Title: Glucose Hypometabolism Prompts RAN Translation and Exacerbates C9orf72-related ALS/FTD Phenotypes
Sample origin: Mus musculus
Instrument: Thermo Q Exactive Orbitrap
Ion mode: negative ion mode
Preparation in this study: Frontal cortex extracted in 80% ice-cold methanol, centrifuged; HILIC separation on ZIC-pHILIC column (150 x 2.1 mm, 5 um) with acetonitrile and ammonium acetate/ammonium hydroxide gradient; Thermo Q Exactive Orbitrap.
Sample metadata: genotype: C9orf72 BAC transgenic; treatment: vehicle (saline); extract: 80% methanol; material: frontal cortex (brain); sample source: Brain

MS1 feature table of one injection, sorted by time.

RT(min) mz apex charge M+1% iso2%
9.64 138.031 3.0e4 - - -
9.64 130.043 3.0e4 - - -
9.64 87.927 2.8e4 - - -
9.64 150.019 2.8e4 - - -
9.64 119.069 2.6e4 - - -
9.64 690.317 2.6e4 - - -
9.64 142.014 2.5e4 - - -
9.64 95.980 2.4e4 - - -
9.64 226.039 2.0e4 - - -
9.66 211.039 1.2e5 - - -
9.66 299.087 8.6e4 - - -
9.66 237.124 8.2e4 - - -
9.66 248.071 7.9e4 - - -
9.66 135.031 5.9e4 - - -
9.66 297.046 5.2e4 - - -
9.66 301.067 3.9e4 - - -
9.66 276.018 3.0e4 - - -
9.66 180.030 2.8e4 - - -
9.66 134.024 2.4e4 - - -
9.66 246.044 2.4e4 - - -
9.66 284.110 2.0e4 - - -
9.66 127.997 1.8e4 - - -
9.68 130.022 2.5e5 - - -
9.68 304.027 2.0e5 - - -
9.68 122.025 1.6e5 - - -
9.68 359.150 7.1e4 - - -
9.68 190.072 7.0e4 - - -
9.68 88.044 5.5e4 - - -
9.68 188.020 4.6e4 - - -
9.68 130.040 4.0e4 - - -
9.68 313.004 3.8e4 - - -
9.68 214.044 2.9e4 - - -
9.68 807.391 2.8e4 - - -
9.68 250.072 2.7e4 - - -
9.68 202.026 2.1e4 - - -
9.68 97.004 1.9e4 - - -
9.70 676.321 8.9e4 - - -
9.70 144.002 5.4e4 - - -
9.70 179.035 4.8e4 - - -
9.70 238.050 3.8e4 - - -
9.70 326.110 2.3e4 - - -
9.70 244.119 2.1e4 - - -
9.70 124.988 2.0e4 - - -
9.70 111.045 1.9e4 - - -
9.72 156.001 1.7e5 - - -
9.72 436.164 9.7e4 - - -
9.72 125.047 7.4e4 - - -
9.72 545.252 6.5e4 - - -
9.72 215.115 5.0e4 - - -
9.72 238.108 2.5e4 - - -
9.72 155.008 2.3e4 - - -
9.72 96.987 2.2e4 - - -
9.72 168.066 2.0e4 - - -
9.72 163.061 1.7e4 - - -
9.74 113.055 1.9e5 - - -
9.74 118.084 8.8e4 - - -
9.74 249.120 4.0e4 - - -
9.74 122.033 3.2e4 - - -
9.74 335.073 3.0e4 - - -
9.74 353.083 2.6e4 - - -
9.74 215.092 2.6e4 - - -
9.76 189.040 2.7e5 - - -
9.76 214.039 1.4e5 - - -
9.76 290.088 7.3e4 - - -
9.76 300.002 6.7e4 - - -
9.76 378.104 5.7e4 - - -
9.76 113.049 5.5e4 - - -
9.76 358.135 5.3e4 - - -
9.76 169.008 4.6e4 - - -
9.76 320.062 4.3e4 - - -
9.76 94.030 4.1e4 - - -
9.76 98.007 3.6e4 - - -
9.76 134.865 3.4e4 - - -
9.76 89.046 3.3e4 - - -
9.76 327.104 3.1e4 - - -
9.76 201.077 2.9e4 - - -
9.76 141.980 2.8e4 - - -
9.76 381.132 2.6e4 - - -
9.76 162.041 2.4e4 - - -
9.76 88.012 2.2e4 - - -
9.79 206.030 2.2e5 - - -
9.79 293.015 2.0e5 1 21 -
9.79 72.009 1.9e5 - - -
9.79 85.029 1.7e5 - - -
9.79 294.013 1.5e5 - - -
9.79 226.012 1.3e5 - - -
9.79 110.036 1.3e5 - - -
9.79 137.986 1.2e5 - - -
9.79 328.078 1.0e5 1 14 -
9.79 212.023 9.6e4 - - -
9.79 119.048 8.4e4 - - -
9.79 148.033 7.8e4 - - -
9.79 245.114 6.9e4 - - -
9.79 166.018 6.6e4 - - -
9.79 318.012 5.4e4 - - -
9.79 188.068 5.1e4 - - -
9.79 215.033 3.6e4 - - -
9.79 305.062 3.4e4 - - -
9.79 112.012 3.3e4 - - -
9.79 335.021 3.2e4 - - -
9.79 589.216 3.2e4 - - -
9.79 227.092 2.8e4 - - -
9.79 567.234 2.7e4 - - -
9.79 154.056 2.5e4 - - -
9.79 222.024 2.3e4 - - -
9.79 154.995 2.0e4 - - -
9.79 154.068 2.0e4 - - -
9.79 171.041 1.8e4 - - -
9.81 283.068 8.4e4 - - -
9.81 346.089 7.5e4 - - -
9.81 132.868 6.6e4 - - -
9.81 323.073 4.5e4 - - -
9.81 237.950 3.6e4 - - -
9.81 259.104 3.5e4 - - -
9.81 215.056 3.2e4 - - -
9.81 209.989 3.2e4 - - -
9.81 119.030 3.1e4 - - -
9.81 230.067 3.0e4 - - -
9.81 100.040 2.4e4 - - -
9.81 242.052 2.2e4 - - -
9.81 128.072 2.1e4 - - -
9.83 124.040 2.7e5 - - -
9.83 98.967 5.0e4 - - -
9.83 83.014 4.4e4 - - -
9.83 170.043 3.7e4 - - -
9.83 128.046 3.5e4 - - -
9.83 170.082 3.2e4 - - -
9.83 86.025 3.1e4 - - -
9.83 184.028 2.8e4 - - -
9.83 280.067 2.6e4 - - -
9.83 158.910 2.6e4 - - -
9.83 119.000 2.6e4 - - -
9.83 334.125 2.5e4 - - -
9.83 112.055 2.5e4 - - -
9.83 199.170 2.4e4 - - -
9.83 199.097 2.0e4 - - -
9.83 172.025 2.0e4 - - -
9.83 251.041 1.9e4 - - -
9.85 328.027 2.7e5 1 19 -
9.85 271.102 2.2e5 1 12 -
9.85 253.031 8.7e4 - - -
9.85 72.993 6.8e4 - - -
9.85 122.976 5.8e4 - - -
9.85 262.005 3.8e4 - - -
9.85 155.059 3.7e4 - - -
9.85 277.104 3.4e4 - - -
9.85 139.007 3.4e4 - - -
9.85 424.153 3.1e4 - - -
9.85 191.039 2.7e4 - - -
9.85 115.015 2.5e4 - - -
9.85 229.071 2.2e4 - - -
9.85 158.989 1.9e4 - - -
9.87 369.993 1.1e5 - - -
9.87 305.011 9.4e4 - - -
9.87 307.113 9.0e4 - - -
9.87 259.091 7.9e4 - - -
9.87 390.981 7.0e4 - - -
9.87 236.953 4.8e4 - - -
9.87 178.072 3.5e4 - - -
9.87 133.050 3.5e4 - - -
9.87 351.983 3.2e4 - - -
9.87 365.116 2.8e4 - - -
9.87 309.131 2.7e4 - - -
9.87 138.056 2.4e4 - - -
9.87 159.041 2.3e4 - - -
9.87 213.026 2.2e4 - - -
9.87 135.050 2.1e4 - - -
9.89 100.004 8.8e4 - - -
9.89 187.109 5.8e4 - - -
9.89 125.900 5.1e4 - - -
9.89 295.102 4.6e4 - - -
9.89 144.078 3.7e4 - - -
9.89 167.035 3.2e4 - - -
9.89 193.071 2.9e4 - - -
9.89 155.008 2.5e4 - - -
9.91 334.991 2.5e5 1 12 -
9.91 309.046 1.9e5 1 14 -
9.91 239.003 1.8e5 - - -
9.91 326.072 5.6e4 - - -
9.91 200.053 5.5e4 - - -
9.91 330.023 4.7e4 - - -
9.91 294.069 4.2e4 - - -
9.91 118.023 3.8e4 - - -
9.91 279.053 3.8e4 - - -
9.91 223.082 3.6e4 - - -
9.91 134.025 3.2e4 - - -
9.91 140.046 3.1e4 - - -
9.91 302.000 2.8e4 - - -
9.91 202.026 2.5e4 - - -
9.91 256.991 2.4e4 - - -
9.91 368.961 2.2e4 - - -
9.91 271.067 2.1e4 - - -
9.91 141.022 2.1e4 - - -
9.93 316.980 1.7e5 - - -
9.93 309.994 1.2e5 1 28 -
9.93 313.931 1.2e5 - - -
9.93 174.954 1.1e5 - - -
9.93 310.992 8.6e4 - - -
9.93 333.995 5.8e4 - - -
9.93 315.984 5.0e4 - - -
